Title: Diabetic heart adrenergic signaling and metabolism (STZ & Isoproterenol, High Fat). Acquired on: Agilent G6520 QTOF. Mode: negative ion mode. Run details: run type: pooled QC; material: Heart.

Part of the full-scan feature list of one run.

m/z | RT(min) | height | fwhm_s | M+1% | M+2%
1060.767 | 4.22 | 2.7e3 | 10 | 65 | -
237.214 | 4.22 | 2.5e3 | 7 | - | -
318.998 | 4.22 | 1.8e3 | 24 | - | -
273.177 | 4.22 | 1.5e3 | 4 | - | -
533.440 | 4.22 | 1.5e3 | 6 | - | -
869.521 | 4.22 | 8.6e2 | 7 | - | -
784.473 | 4.24 | 2.5e3 | 60 | 54 | -
433.268 | 4.24 | 2.3e3 | 8 | - | -
828.523 | 4.24 | 1.8e3 | 47 | - | -
394.282 | 4.24 | 1.8e3 | 7 | - | -
844.526 | 4.24 | 1.2e3 | 24 | - | -
757.476 | 4.24 | 9.3e2 | 10 | - | -
901.554 | 4.25 | 2.0e3 | 40 | - | -
239.122 | 4.25 | 1.1e3 | 8 | - | -
839.510 | 4.25 | 1.0e3 | 13 | - | -
824.521 | 4.25 | 1.0e3 | 9 | - | -
210.068 | 4.25 | 9.5e2 | 11 | - | -
467.303 | 4.27 | 2.5e3 | 10 | 42 | -
205.189 | 4.27 | 1.9e3 | 8 | - | -
826.499 | 4.27 | 1.5e3 | 21 | - | -
661.376 | 4.27 | 1.4e3 | 8 | - | -
120.034 | 4.27 | 1.1e3 | 66 | - | -
925.469 | 4.27 | 9.4e2 | 16 | 65 | -
786.496 | 4.27 | 8.4e2 | 15 | 78 | -
1174.190 | 4.29 | 2.8e3 | 9 | 46 | -
347.247 | 4.29 | 2.1e3 | 6 | - | -
263.193 | 4.29 | 1.8e3 | 9 | - | -
431.249 | 4.29 | 9.0e2 | 8 | - | -
893.545 | 4.29 | 9.0e2 | 13 | - | -
711.921 | 4.29 | 8.7e2 | 36 | - | -
174.982 | 4.29 | 8.5e2 | 5 | - | -
719.465 | 4.30 | 2.1e3 | 19 | - | -
138.014 | 4.30 | 1.1e3 | 7 | - | -
893.536 | 4.30 | 1.1e3 | 13 | - | -
535.290 | 4.32 | 3.0e3 | 14 | 29 | -
557.272 | 4.32 | 2.6e3 | 14 | 39 | -
198.068 | 4.32 | 2.5e3 | 30 | - | -
174.022 | 4.32 | 2.1e3 | 12 | - | -
124.003 | 4.32 | 1.8e3 | 34 | - | -
298.133 | 4.32 | 1.1e3 | 15 | - | -
1172.174 | 4.32 | 1.0e3 | 9 | - | -
219.035 | 4.32 | 9.2e2 | 18 | - | -
297.132 | 4.34 | 3.1e3 | 33 | - | -
850.522 | 4.34 | 2.0e3 | 33 | 47 | -
876.548 | 4.34 | 1.6e3 | 15 | - | -
283.019 | 4.34 | 1.5e3 | 13 | - | -
291.185 | 4.34 | 1.2e3 | 7 | - | -
600.222 | 4.34 | 1.2e3 | 9 | - | -
271.219 | 4.35 | 4.5e3 | 14 | 21 | -
156.058 | 4.35 | 2.0e3 | 27 | - | -
313.212 | 4.35 | 1.3e3 | 6 | - | -
283.022 | 4.37 | 1.9e3 | 65 | - | -
898.473 | 4.37 | 9.2e2 | 12 | 49 | -
799.524 | 4.37 | 8.8e2 | 24 | - | -
933.533 | 4.39 | 2.1e3 | 21 | 56 | -
310.270 | 4.39 | 1.8e3 | 18 | - | -
146.077 | 4.39 | 1.1e3 | 10 | - | -
573.384 | 4.39 | 1.0e3 | 22 | - | -
776.502 | 4.39 | 1.0e3 | 7 | - | -
171.125 | 4.39 | 8.3e2 | 16 | - | -
1148.177 | 4.40 | 1.6e3 | 10 | 34 | -
332.257 | 4.40 | 1.5e3 | 39 | - | -
439.272 | 4.40 | 1.3e3 | 11 | - | -
318.998 | 4.40 | 1.1e3 | 17 | - | -
367.339 | 4.40 | 9.3e2 | 12 | - | -
447.122 | 4.42 | 4.6e3 | 14 | 22 | -
921.604 | 4.42 | 1.7e3 | 31 | 65 | -
533.273 | 4.42 | 1.7e3 | 14 | - | -
333.208 | 4.42 | 1.1e3 | 9 | - | -
422.219 | 4.42 | 1.0e3 | 30 | - | -
803.444 | 4.42 | 9.3e2 | 17 | - | -
248.165 | 4.42 | 9.0e2 | 13 | - | -
321.231 | 4.44 | 4.5e3 | 16 | 20 | -
848.507 | 4.44 | 2.6e3 | 30 | 57 | -
224.058 | 4.44 | 1.2e3 | 13 | - | -
555.142 | 4.44 | 1.1e3 | 13 | - | -
729.494 | 4.44 | 9.2e2 | 16 | - | -
211.072 | 4.45 | 2.4e3 | 42 | - | -
531.259 | 4.45 | 2.3e3 | 20 | 35 | -
235.162 | 4.45 | 1.5e3 | 18 | - | -
109.025 | 4.47 | 3.9e3 | 10 | - | -
407.145 | 4.47 | 1.6e3 | 35 | - | -
849.498 | 4.47 | 1.6e3 | 30 | - | -
359.108 | 4.47 | 1.1e3 | 25 | - | -
479.161 | 4.47 | 1.1e3 | 43 | - | -
557.338 | 4.47 | 1.0e3 | 13 | - | -
601.220 | 4.47 | 9.1e2 | 34 | - | -
294.206 | 4.49 | 2.8e3 | 22 | - | -
1037.048 | 4.49 | 2.0e3 | 34 | - | -
271.097 | 4.49 | 1.7e3 | 21 | - | -
211.161 | 4.50 | 1.8e3 | 23 | - | -
233.146 | 4.50 | 1.5e3 | 17 | - | -
1017.558 | 4.50 | 9.6e2 | 15 | 66 | 66
311.211 | 4.52 | 2.6e3 | 24 | - | -
1121.994 | 4.52 | 8.5e2 | 42 | - | -
146.075 | 4.54 | 9.8e2 | 20 | - | -
269.118 | 4.55 | 4.2e3 | 18 | - | -
299.192 | 4.55 | 3.4e3 | 14 | - | -
599.216 | 4.55 | 3.1e3 | 40 | 46 | -
285.092 | 4.55 | 2.9e3 | 23 | 24 | -
172.952 | 4.55 | 9.5e2 | 29 | - | -
359.212 | 4.57 | 2.2e3 | 22 | 26 | -
300.249 | 4.57 | 1.2e3 | 7 | - | -
449.138 | 4.57 | 1.1e3 | 23 | - | -
333.266 | 4.57 | 1.1e3 | 23 | - | -
605.386 | 4.57 | 9.8e2 | 16 | 54 | -
360.997 | 4.57 | 9.8e2 | 29 | - | -
1038.050 | 4.57 | 8.3e2 | 20 | - | -
525.270 | 4.57 | 8.3e2 | 19 | - | -
229.137 | 4.59 | 9.8e2 | 9 | - | -
341.066 | 4.60 | 3.0e3 | 49 | - | -
961.613 | 4.62 | 2.0e3 | 87 | - | -
157.116 | 4.62 | 1.8e3 | 23 | - | -
291.186 | 4.62 | 1.0e3 | 15 | - | -
379.347 | 4.64 | 1.1e3 | 26 | - | -
245.971 | 4.64 | 8.8e2 | 52 | - | -
409.294 | 4.65 | 2.1e3 | 19 | 28 | -
343.110 | 4.65 | 1.5e3 | 25 | - | -
221.147 | 4.67 | 3.8e3 | 17 | 24 | -
215.123 | 4.67 | 2.8e3 | 15 | - | -
265.171 | 4.69 | 2.0e3 | 15 | - | -
147.990 | 4.70 | 1.1e3 | 49 | - | -
335.214 | 4.70 | 9.5e2 | 11 | - | -
113.047 | 4.70 | 8.8e2 | 9 | - | -
165.068 | 4.72 | 3.9e3 | 28 | - | -
131.060 | 4.72 | 3.7e3 | 75 | - | -
407.279 | 4.72 | 1.8e3 | 19 | - | -
353.332 | 4.74 | 3.7e3 | 30 | - | -
365.228 | 4.74 | 1.3e3 | 18 | - | -
300.081 | 4.74 | 9.4e2 | 59 | - | -
168.014 | 4.75 | 1.2e3 | 49 | - | -
452.125 | 4.75 | 9.6e2 | 60 | - | -
365.222 | 4.77 | 1.3e3 | 53 | - | -
383.280 | 4.77 | 9.6e2 | 19 | - | -
943.582 | 4.77 | 9.5e2 | 44 | - | -
248.966 | 4.77 | 8.9e2 | 28 | - | -
89.039 | 4.79 | 2.7e3 | 57 | - | -
288.074 | 4.79 | 2.1e3 | 25 | - | -
354.334 | 4.79 | 1.0e3 | 33 | - | -
306.241 | 4.80 | 1.5e3 | 29 | - | -
1033.961 | 4.80 | 1.3e3 | 17 | - | -
204.078 | 4.82 | 2.3e3 | 22 | - | -
203.987 | 4.82 | 1.1e3 | 38 | - | -
153.014 | 4.84 | 3.5e3 | 9 | - | -
147.040 | 4.84 | 3.2e3 | 27 | - | -
285.101 | 4.84 | 1.9e3 | 19 | - | -
481.239 | 4.84 | 1.1e3 | 12 | - | -
852.517 | 4.84 | 9.1e2 | 52 | - | -
241.085 | 4.85 | 1.8e3 | 37 | - | -
112.981 | 4.85 | 1.3e3 | 15 | - | -
834.493 | 4.85 | 8.8e2 | 17 | 55 | -
912.604 | 4.87 | 3.9e3 | 42 | - | -
310.272 | 4.87 | 1.4e3 | 22 | - | -
170.005 | 4.88 | 1.4e3 | 36 | - | -
600.214 | 4.88 | 9.7e2 | 14 | - | -
195.132 | 4.90 | 2.1e3 | 20 | - | -
905.497 | 4.92 | 9.0e2 | 26 | - | -
818.513 | 4.95 | 4.0e3 | 44 | - | -
913.607 | 4.95 | 1.4e3 | 38 | - | -
806.514 | 4.95 | 9.3e2 | 9 | - | -
221.061 | 4.97 | 1.1e3 | 6 | - | -
186.152 | 4.97 | 9.3e2 | 20 | - | -
189.021 | 4.97 | 8.4e2 | 16 | - | -
834.503 | 4.97 | 8.3e2 | 17 | - | -
822.522 | 4.98 | 3.4e3 | 34 | - | -
264.049 | 4.98 | 1.2e3 | 30 | - | -
885.585 | 4.98 | 1.1e3 | 43 | 71 | -
318.049 | 4.98 | 1.1e3 | 17 | - | -
145.996 | 5.00 | 2.6e3 | 59 | - | -
236.097 | 5.00 | 1.8e3 | 19 | - | -
635.193 | 5.00 | 1.2e3 | 43 | - | -
824.523 | 5.00 | 1.1e3 | 50 | 60 | -
337.228 | 5.00 | 8.3e2 | 28 | - | -
228.073 | 5.02 | 3.0e3 | 41 | 17 | -
237.142 | 5.02 | 2.4e3 | 16 | - | -
239.071 | 5.02 | 1.4e3 | 8 | - | -
220.139 | 5.02 | 1.3e3 | 17 | - | -
380.080 | 5.02 | 1.0e3 | 34 | - | -
958.215 | 5.02 | 9.0e2 | 11 | - | -
329.141 | 5.02 | 8.6e2 | 13 | - | -
134.889 | 5.03 | 1.4e3 | 37 | - | -
257.229 | 5.03 | 1.1e3 | 10 | - | -
995.986 | 5.03 | 8.2e2 | 36 | - | -
294.171 | 5.05 | 2.9e3 | 19 | - | -
473.169 | 5.05 | 2.3e3 | 59 | - | -
343.101 | 5.05 | 1.4e3 | 8 | - | -
361.227 | 5.05 | 1.2e3 | 45 | - | -
529.144 | 5.05 | 8.7e2 | 26 | - | -
271.219 | 5.07 | 4.0e3 | 25 | 21 | -
937.980 | 5.07 | 1.1e3 | 84 | - | -
855.486 | 5.07 | 9.2e2 | 33 | - | -
173.981 | 5.07 | 8.6e2 | 5 | - | -
381.112 | 5.07 | 8.3e2 | 6 | - | -
436.153 | 5.08 | 2.9e3 | 47 | 22 | -
341.071 | 5.08 | 2.4e3 | 10 | - | -
221.063 | 5.08 | 9.9e2 | 15 | - | -
393.363 | 5.08 | 8.9e2 | 23 | - | -
627.483 | 5.10 | 1.4e3 | 31 | 44 | -
959.950 | 5.10 | 1.4e3 | 189 | - | -
98.003 | 5.10 | 1.4e3 | 33 | - | -
97.024 | 5.12 | 1.6e3 | 62 | - | -
823.528 | 5.12 | 1.2e3 | 37 | - | -
642.536 | 5.12 | 1.0e3 | 30 | 45 | -
190.011 | 5.13 | 3.8e3 | 82 | - | -
570.450 | 5.13 | 2.2e3 | 48 | 54 | 52
241.083 | 5.13 | 1.7e3 | 32 | - | -
267.219 | 5.13 | 1.1e3 | 11 | - | -
311.213 | 5.15 | 3.5e3 | 29 | 24 | -
213.956 | 5.15 | 2.9e3 | 12 | - | -
169.001 | 5.15 | 2.1e3 | 42 | - | -
759.497 | 5.15 | 1.7e3 | 31 | - | -
900.474 | 5.15 | 1.4e3 | 39 | - | -
269.217 | 5.17 | 1.6e3 | 13 | - | -
474.177 | 5.17 | 1.3e3 | 42 | - | -
357.219 | 5.17 | 8.5e2 | 7 | - | -
170.007 | 5.18 | 1.2e3 | 29 | - | -
221.060 | 5.18 | 1.0e3 | 13 | - | -
1051.039 | 5.20 | 2.0e3 | 66 | 29 | -
760.496 | 5.20 | 1.1e3 | 30 | - | -
318.052 | 5.20 | 9.3e2 | 12 | - | -
938.972 | 5.20 | 8.8e2 | 58 | - | -
993.557 | 5.22 | 2.2e3 | 47 | 52 | 53
898.468 | 5.22 | 1.5e3 | 56 | - | -
150.035 | 5.22 | 1.2e3 | 36 | - | -
301.085 | 5.22 | 1.0e3 | 12 | - | -
216.161 | 5.23 | 1.3e3 | 20 | - | -
534.474 | 5.23 | 1.2e3 | 61 | - | -
203.985 | 5.23 | 1.0e3 | 6 | - | -
819.533 | 5.23 | 8.6e2 | 26 | - | -
761.536 | 5.25 | 1.0e3 | 15 | - | -
301.082 | 5.25 | 9.8e2 | 24 | - | -
210.092 | 5.25 | 9.5e2 | 8 | - | -
958.206 | 5.25 | 8.7e2 | 10 | - | -
443.119 | 5.27 | 1.6e3 | 94 | - | -
455.110 | 5.28 | 1.0e3 | 26 | - | -
257.225 | 5.30 | 1.3e3 | 27 | - | -
442.123 | 5.30 | 1.2e3 | 95 | - | -
183.132 | 5.30 | 1.1e3 | 22 | - | -
221.064 | 5.30 | 1.0e3 | 14 | - | -
254.211 | 5.32 | 1.4e3 | 46 | - | -
684.579 | 5.32 | 1.1e3 | 41 | - | -
311.277 | 5.32 | 9.7e2 | 15 | - | -
269.222 | 5.33 | 1.4e3 | 10 | - | -
393.362 | 5.33 | 1.2e3 | 34 | - | -
646.592 | 5.33 | 8.8e2 | 30 | - | -
436.143 | 5.35 | 2.3e3 | 8 | - | -
496.148 | 5.35 | 1.4e3 | 21 | - | -
642.536 | 5.35 | 9.2e2 | 13 | - | -
113.048 | 5.37 | 9.9e2 | 36 | - | -
683.573 | 5.37 | 8.7e2 | 49 | - | -
287.153 | 5.38 | 1.1e3 | 33 | - | -
251.191 | 5.40 | 9.7e2 | 39 | - | -
658.558 | 5.40 | 8.6e2 | 40 | - | -
501.229 | 5.42 | 1.5e3 | 26 | - | -
170.004 | 5.42 | 1.0e3 | 14 | - | -
518.130 | 5.42 | 8.7e2 | 20 | - | -
573.157 | 5.43 | 1.3e3 | 12 | - | -
822.540 | 5.43 | 9.0e2 | 16 | - | -
1088.645 | 5.43 | 8.9e2 | 50 | 81 | -
797.513 | 5.45 | 2.3e3 | 54 | 65 | -
310.274 | 5.45 | 1.0e3 | 20 | - | -
169.116 | 5.47 | 2.2e3 | 19 | - | -
832.602 | 5.47 | 1.3e3 | 41 | - | -
211.995 | 5.48 | 3.6e3 | 12 | - | -
1074.616 | 5.48 | 2.4e3 | 13 | - | -
212.059 | 5.48 | 2.1e3 | 65 | - | -
253.136 | 5.48 | 2.0e3 | 13 | - | -
145.995 | 5.48 | 1.8e3 | 18 | - | -
962.620 | 5.48 | 1.2e3 | 71 | - | -
306.043 | 5.48 | 9.8e2 | 28 | - | -
271.214 | 5.48 | 9.3e2 | 6 | - | -
368.350 | 5.50 | 2.2e3 | 33 | - | -
203.988 | 5.50 | 8.8e2 | 14 | - | -
269.230 | 5.51 | 1.3e3 | 16 | - | -
901.489 | 5.51 | 8.3e2 | 36 | - | -
436.088 | 5.53 | 1.9e3 | 29 | - | -
210.091 | 5.53 | 1.4e3 | 15 | - | -
479.164 | 5.53 | 1.1e3 | 6 | - | -
380.080 | 5.53 | 1.0e3 | 31 | - | -
842.940 | 5.53 | 8.6e2 | 16 | - | -
228.125 | 5.55 | 1.7e3 | 8 | - | -
243.189 | 5.55 | 1.2e3 | 7 | - | -
115.061 | 5.55 | 8.4e2 | 9 | - | -
108.016 | 5.56 | 3.4e3 | 34 | - | -
211.123 | 5.56 | 2.0e3 | 22 | - | -
243.185 | 5.56 | 1.0e3 | 39 | - | -
315.243 | 5.58 | 3.2e3 | 27 | 24 | -
750.507 | 5.58 | 2.5e3 | 30 | - | -
341.071 | 5.58 | 1.6e3 | 19 | - | -
407.148 | 5.60 | 1.5e3 | 9 | - | -
213.142 | 5.60 | 1.4e3 | 9 | - | -
168.015 | 5.60 | 9.6e2 | 10 | - | -
313.228 | 5.61 | 2.9e3 | 26 | - | -
170.006 | 5.61 | 8.4e2 | 17 | - | -
557.121 | 5.63 | 4.0e3 | 33 | 31 | -
543.125 | 5.63 | 1.9e3 | 32 | - | -
228.123 | 5.63 | 1.8e3 | 22 | - | -
609.173 | 5.63 | 1.6e3 | 41 | 35 | -
212.062 | 5.63 | 1.3e3 | 13 | - | -
271.096 | 5.63 | 1.1e3 | 21 | - | -
304.043 | 5.65 | 2.5e3 | 35 | - | -
1130.565 | 5.65 | 1.7e3 | 41 | - | -
573.137 | 5.65 | 1.1e3 | 14 | - | -
136.028 | 5.66 | 3.8e3 | 44 | - | -
173.111 | 5.66 | 3.8e3 | 22 | - | -
536.142 | 5.66 | 1.6e3 | 24 | - | -
340.995 | 5.66 | 1.3e3 | 36 | - | -
227.190 | 5.68 | 2.9e3 | 26 | 19 | -
239.068 | 5.68 | 2.7e3 | 64 | - | -
478.070 | 5.68 | 1.4e3 | 34 | - | -
168.012 | 5.68 | 1.2e3 | 16 | - | -
479.157 | 5.68 | 9.6e2 | 15 | - | -
271.093 | 5.70 | 1.6e3 | 27 | - | -
145.999 | 5.70 | 1.4e3 | 20 | - | -
581.214 | 5.71 | 1.2e3 | 33 | - | -
349.112 | 5.71 | 9.2e2 | 10 | - | -
391.276 | 5.71 | 8.7e2 | 21 | - | -
309.204 | 5.71 | 8.6e2 | 6 | - | -
292.160 | 5.73 | 2.1e3 | 37 | - | -
696.239 | 5.73 | 1.1e3 | 24 | 48 | -
287.150 | 5.73 | 1.0e3 | 26 | - | -
429.359 | 5.76 | 1.2e3 | 38 | - | -
115.056 | 5.76 | 9.8e2 | 42 | - | -
466.140 | 5.78 | 2.0e3 | 31 | - | -
465.148 | 5.78 | 1.9e3 | 42 | - | -
718.221 | 5.78 | 1.6e3 | 26 | 43 | -
1108.584 | 5.78 | 1.6e3 | 40 | 76 | -
1131.567 | 5.78 | 1.0e3 | 46 | 70 | 48
763.547 | 5.78 | 8.9e2 | 33 | - | -
851.537 | 5.78 | 8.6e2 | 21 | - | -
327.019 | 5.80 | 3.5e3 | 45 | 17 | -
326.025 | 5.80 | 1.5e3 | 43 | - | -
207.003 | 5.80 | 1.0e3 | 16 | - | -
167.100 | 5.80 | 8.7e2 | 24 | - | -
763.541 | 5.81 | 1.1e3 | 11 | - | -
738.518 | 5.81 | 9.1e2 | 24 | - | -
254.068 | 5.83 | 1.1e3 | 14 | - | -
487.126 | 5.83 | 1.1e3 | 32 | - | -
573.094 | 5.83 | 8.9e2 | 11 | - | -
429.169 | 5.85 | 3.3e3 | 31 | 23 | -
857.341 | 5.85 | 1.1e3 | 20 | - | -
464.142 | 5.86 | 4.2e3 | 29 | - | -
625.242 | 5.86 | 1.7e3 | 25 | - | -
307.254 | 5.86 | 1.1e3 | 21 | - | -
208.064 | 5.86 | 8.7e2 | 47 | - | -
881.495 | 5.88 | 3.5e3 | 82 | - | -
177.033 | 5.88 | 9.3e2 | 26 | - | -
486.123 | 5.90 | 4.4e3 | 32 | - | -
750.500 | 5.90 | 2.8e3 | 39 | - | -
161.039 | 5.90 | 1.6e3 | 49 | - | -
340.998 | 5.90 | 1.3e3 | 9 | - | -
349.108 | 5.90 | 1.2e3 | 14 | - | -
309.209 | 5.90 | 8.5e2 | 12 | - | -
991.927 | 5.90 | 8.3e2 | 135 | - | -
647.224 | 5.91 | 1.5e3 | 30 | - | -
649.223 | 5.91 | 8.3e2 | 19 | - | -
488.121 | 5.93 | 1.7e3 | 36 | - | -
488.234 | 5.93 | 1.5e3 | 45 | - | -
777.486 | 5.93 | 9.0e2 | 8 | 76 | -
222.086 | 5.95 | 1.7e3 | 11 | - | -
359.106 | 5.95 | 9.1e2 | 35 | - | -
289.047 | 5.96 | 2.8e3 | 31 | - | -
907.544 | 5.98 | 1.6e3 | 23 | - | -
835.508 | 5.98 | 8.7e2 | 18 | - | -
241.203 | 5.98 | 8.2e2 | 14 | - | -
254.066 | 6.01 | 1.2e3 | 29 | - | -
846.594 | 6.01 | 1.0e3 | 39 | - | -
680.600 | 6.01 | 9.6e2 | 140 | - | -
222.091 | 6.03 | 1.0e3 | 13 | - | -
804.529 | 6.05 | 4.4e3 | 51 | - | -
882.499 | 6.05 | 2.0e3 | 82 | - | -
762.558 | 6.05 | 1.6e3 | 45 | - | -
188.130 | 6.05 | 1.3e3 | 22 | - | -
309.207 | 6.05 | 8.6e2 | 10 | - | -
171.127 | 6.06 | 1.2e3 | 27 | - | -
256.084 | 6.06 | 8.2e2 | 7 | - | -
892.556 | 6.08 | 3.2e3 | 54 | - | -
720.449 | 6.08 | 1.7e3 | 38 | - | -
165.085 | 6.08 | 9.7e2 | 25 | - | -
185.111 | 6.10 | 8.8e2 | 18 | - | -
269.235 | 6.10 | 8.5e2 | 16 | - | -
538.175 | 6.11 | 1.8e3 | 59 | - | -
824.527 | 6.11 | 9.6e2 | 16 | - | -
719.446 | 6.13 | 3.5e3 | 49 | - | -
751.438 | 6.13 | 3.3e3 | 48 | 42 | -
271.092 | 6.13 | 1.4e3 | 63 | - | -
900.491 | 6.13 | 1.3e3 | 58 | 72 | -
894.577 | 6.15 | 3.0e3 | 39 | - | -
862.515 | 6.15 | 9.3e2 | 9 | - | -
837.525 | 6.16 | 3.5e3 | 52 | - | -
805.529 | 6.16 | 2.5e3 | 53 | - | -
737.513 | 6.16 | 1.9e3 | 99 | - | -
763.536 | 6.16 | 1.4e3 | 105 | - | -
810.484 | 6.16 | 9.6e2 | 45 | - | -
761.551 | 6.18 | 3.4e3 | 59 | - | -
746.467 | 6.18 | 2.7e3 | 52 | - | -
101.020 | 6.18 | 1.9e3 | 50 | - | -
616.454 | 6.18 | 1.2e3 | 79 | 50 | -
1001.610 | 6.18 | 1.1e3 | 55 | - | -
256.079 | 6.18 | 9.9e2 | 13 | - | -
